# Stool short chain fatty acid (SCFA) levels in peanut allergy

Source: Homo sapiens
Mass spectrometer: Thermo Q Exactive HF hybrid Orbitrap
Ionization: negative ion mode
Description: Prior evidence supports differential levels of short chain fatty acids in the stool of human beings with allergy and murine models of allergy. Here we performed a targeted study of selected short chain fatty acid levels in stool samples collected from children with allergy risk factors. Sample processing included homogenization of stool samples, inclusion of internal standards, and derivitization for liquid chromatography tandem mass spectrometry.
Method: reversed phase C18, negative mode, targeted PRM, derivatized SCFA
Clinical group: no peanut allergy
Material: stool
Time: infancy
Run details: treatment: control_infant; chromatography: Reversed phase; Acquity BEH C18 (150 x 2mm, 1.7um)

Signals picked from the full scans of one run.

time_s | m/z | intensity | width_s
310 | 174.828 | 5.4e3 | 3
311 | 365.004 | 1.3e4 | 4
311 | 348.057 | 9.0e3 | 3
311 | 291.875 | 8.9e3 | 11
311 | 354.976 | 7.1e3 | 2
311 | 166.894 | 6.8e3 | 6
311 | 362.942 | 5.5e3 | 4
311 | 207.008 | 5.5e3 | 2
311 | 235.862 | 2.3e4 | 9
311 | 302.056 | 6.7e3 | 3
311 | 263.856 | 5.7e3 | 11
311 | 221.921 | 8.6e3 | 4
311 | 358.811 | 5.6e3 | 3
312 | 256.890 | 1.3e4 | 7
312 | 392.847 | 5.8e3 | 4
312 | 272.035 | 1.3e4 | 3
312 | 187.038 | 7.2e3 | 7
312 | 186.892 | 6.3e3 | 7
312 | 160.915 | 6.0e3 | 6
312 | 233.856 | 6.1e3 | 11
312 | 317.831 | 6.0e3 | 9
312 | 257.006 | 5.5e3 | 5
312 | 410.813 | 6.0e3 | 2
312 | 237.908 | 5.7e3 | 10
312 | 218.867 | 5.6e3 | 4
312 | 218.989 | 5.5e3 | 6
313 | 265.095 | 2.0e4 | 3
313 | 358.820 | 6.9e3 | 20
313 | 359.853 | 6.8e3 | 3
313 | 197.057 | 5.9e3 | 2
313 | 206.843 | 5.6e3 | 7
313 | 172.957 | 5.6e3 | 4
313 | 316.082 | 1.1e4 | 3
313 | 326.111 | 6.6e3 | 2
313 | 174.828 | 6.2e3 | 5
313 | 204.937 | 6.1e3 | 10
313 | 237.099 | 6.7e3 | 3
313 | 222.899 | 6.4e3 | 14
314 | 232.059 | 1.2e4 | 7
314 | 343.101 | 6.0e3 | 2
314 | 251.079 | 7.0e3 | 3
314 | 219.009 | 6.1e3 | 3
314 | 273.885 | 5.8e3 | 3
314 | 165.055 | 6.0e3 | 5
314 | 429.861 | 5.8e3 | 6
314 | 181.917 | 5.7e3 | 2
315 | 217.884 | 9.0e3 | 31
315 | 319.810 | 6.2e3 | 19
315 | 411.856 | 5.7e3 | 3
315 | 255.882 | 5.3e3 | 3
315 | 174.997 | 7.3e3 | 13
315 | 363.870 | 6.6e3 | 20
315 | 150.934 | 5.5e3 | 7
315 | 235.991 | 2.0e4 | 12
315 | 207.985 | 1.0e4 | 12
315 | 261.063 | 6.8e3 | 4
315 | 298.941 | 6.7e3 | 6
315 | 378.779 | 5.8e3 | 16
316 | 360.106 | 1.6e4 | 6
316 | 185.027 | 8.4e3 | 48
316 | 344.823 | 6.2e3 | 7
316 | 174.828 | 7.0e3 | 5
316 | 275.104 | 5.9e3 | 2
316 | 169.050 | 6.4e3 | 6
317 | 208.840 | 6.4e3 | 6
317 | 351.901 | 5.4e3 | 5
317 | 242.875 | 7.6e3 | 6
317 | 172.028 | 7.2e3 | 7
317 | 287.913 | 7.2e3 | 29
317 | 332.933 | 7.0e3 | 31
317 | 350.061 | 6.6e3 | 3
317 | 219.009 | 6.6e3 | 11
317 | 167.056 | 5.6e3 | 5
317 | 305.918 | 9.4e3 | 28
317 | 181.937 | 7.0e3 | 23
317 | 249.063 | 5.6e3 | 2
317 | 182.977 | 6.1e3 | 18
318 | 240.903 | 7.2e3 | 3
318 | 368.890 | 7.1e3 | 18
318 | 239.015 | 6.5e3 | 13
318 | 211.992 | 6.4e3 | 11
318 | 397.827 | 6.1e3 | 2
318 | 202.918 | 6.8e3 | 2
318 | 218.869 | 5.4e3 | 2
318 | 312.084 | 1.0e4 | 7
318 | 359.853 | 6.2e3 | 2
318 | 187.097 | 6.0e3 | 14
318 | 230.914 | 5.9e3 | 1
319 | 372.904 | 5.8e3 | 7
319 | 259.898 | 5.7e3 | 5
319 | 236.888 | 7.4e3 | 16
319 | 163.039 | 6.8e3 | 13
319 | 318.875 | 6.7e3 | 18
319 | 265.887 | 9.1e3 | 58
320 | 443.176 | 1.3e4 | 3
320 | 195.924 | 7.0e3 | 32
320 | 369.862 | 5.5e3 | 2
320 | 235.862 | 2.2e4 | 10
320 | 222.088 | 7.4e3 | 22
320 | 221.004 | 7.4e3 | 9
320 | 353.857 | 6.7e3 | 9
320 | 202.929 | 6.6e3 | 28
320 | 255.882 | 5.6e3 | 9
320 | 331.023 | 5.5e3 | 2
320 | 346.124 | 1.1e4 | 2
320 | 171.019 | 7.5e3 | 13
320 | 166.926 | 6.5e3 | 1
321 | 211.918 | 7.5e3 | 55
321 | 217.013 | 5.4e3 | 1
321 | 336.132 | 7.8e3 | 3
321 | 238.083 | 1.8e4 | 4
321 | 346.116 | 7.1e3 | 3
321 | 228.994 | 5.9e3 | 2
322 | 328.091 | 8.9e3 | 3
322 | 237.908 | 6.1e3 | 5
322 | 259.883 | 6.0e3 | 15
322 | 179.035 | 5.3e3 | 8
322 | 243.104 | 9.1e3 | 2
322 | 174.828 | 6.4e3 | 13
322 | 222.916 | 5.4e3 | 6
322 | 283.955 | 8.6e3 | 10
322 | 199.936 | 6.4e3 | 11
322 | 301.072 | 7.8e3 | 3
322 | 411.856 | 5.4e3 | 8
323 | 410.813 | 6.8e3 | 14
323 | 252.997 | 6.0e3 | 5
323 | 172.028 | 6.0e3 | 17
323 | 172.097 | 2.0e4 | 3
324 | 327.860 | 6.9e3 | 30
324 | 187.061 | 8.0e3 | 5
324 | 362.942 | 6.4e3 | 19
324 | 233.856 | 5.5e3 | 3
324 | 231.871 | 6.3e3 | 18
324 | 362.067 | 5.7e3 | 2
324 | 331.023 | 5.4e3 | 2
325 | 223.047 | 1.4e4 | 3
325 | 200.919 | 7.0e3 | 43
325 | 282.074 | 6.7e3 | 2
325 | 191.931 | 5.9e3 | 3
325 | 321.146 | 7.5e3 | 4
325 | 240.903 | 5.8e3 | 9
325 | 208.840 | 5.8e3 | 2
325 | 255.858 | 7.9e3 | 34
326 | 242.875 | 8.4e3 | 22
326 | 233.004 | 5.3e3 | 4
326 | 345.865 | 7.3e3 | 45
326 | 248.919 | 6.9e3 | 21
326 | 188.035 | 6.7e3 | 5
326 | 262.893 | 5.6e3 | 10
326 | 235.861 | 1.9e4 | 2
326 | 199.936 | 6.3e3 | 4
327 | 185.082 | 7.0e3 | 30
327 | 207.009 | 6.3e3 | 13
327 | 291.875 | 6.2e3 | 8
327 | 296.891 | 5.9e3 | 3
327 | 222.916 | 5.6e3 | 3
327 | 246.937 | 5.4e3 | 7
327 | 160.982 | 5.3e3 | 6
327 | 341.906 | 6.8e3 | 18
327 | 323.901 | 6.4e3 | 29
327 | 233.913 | 5.9e3 | 2
327 | 370.887 | 5.3e3 | 3
328 | 207.012 | 1.0e4 | 5
328 | 191.930 | 5.4e3 | 3
328 | 320.959 | 1.8e4 | 4
328 | 262.042 | 1.6e4 | 3
328 | 322.957 | 1.5e4 | 3
328 | 235.864 | 1.4e4 | 5
328 | 348.132 | 1.3e4 | 4
328 | 298.941 | 7.0e3 | 11
328 | 292.056 | 2.4e4 | 4
328 | 267.887 | 8.3e3 | 31
328 | 240.871 | 7.0e3 | 20
328 | 227.913 | 6.6e3 | 21
328 | 222.899 | 6.2e3 | 14
328 | 202.997 | 6.0e3 | 8
328 | 256.955 | 5.7e3 | 14
328 | 259.036 | 2.0e4 | 1
328 | 291.008 | 1.2e4 | 2
328 | 222.052 | 1.1e4 | 4
328 | 368.991 | 1.1e4 | 3
328 | 225.065 | 1.0e4 | 3
328 | 160.915 | 7.2e3 | 9
328 | 166.926 | 6.6e3 | 5
328 | 251.015 | 6.5e3 | 15
328 | 301.935 | 5.9e3 | 14
328 | 169.050 | 5.6e3 | 11
328 | 211.992 | 5.4e3 | 5
329 | 155.873 | 9.2e3 | 33
329 | 175.924 | 6.3e3 | 9
329 | 208.840 | 5.6e3 | 3
329 | 173.996 | 5.4e3 | 3
329 | 317.946 | 1.0e4 | 95
329 | 200.933 | 5.8e3 | 5
329 | 179.999 | 8.0e3 | 4
330 | 197.043 | 5.4e3 | 2
330 | 297.978 | 6.5e3 | 5
331 | 181.038 | 2.1e4 | 8
331 | 212.911 | 7.0e3 | 19
331 | 288.937 | 6.5e3 | 6
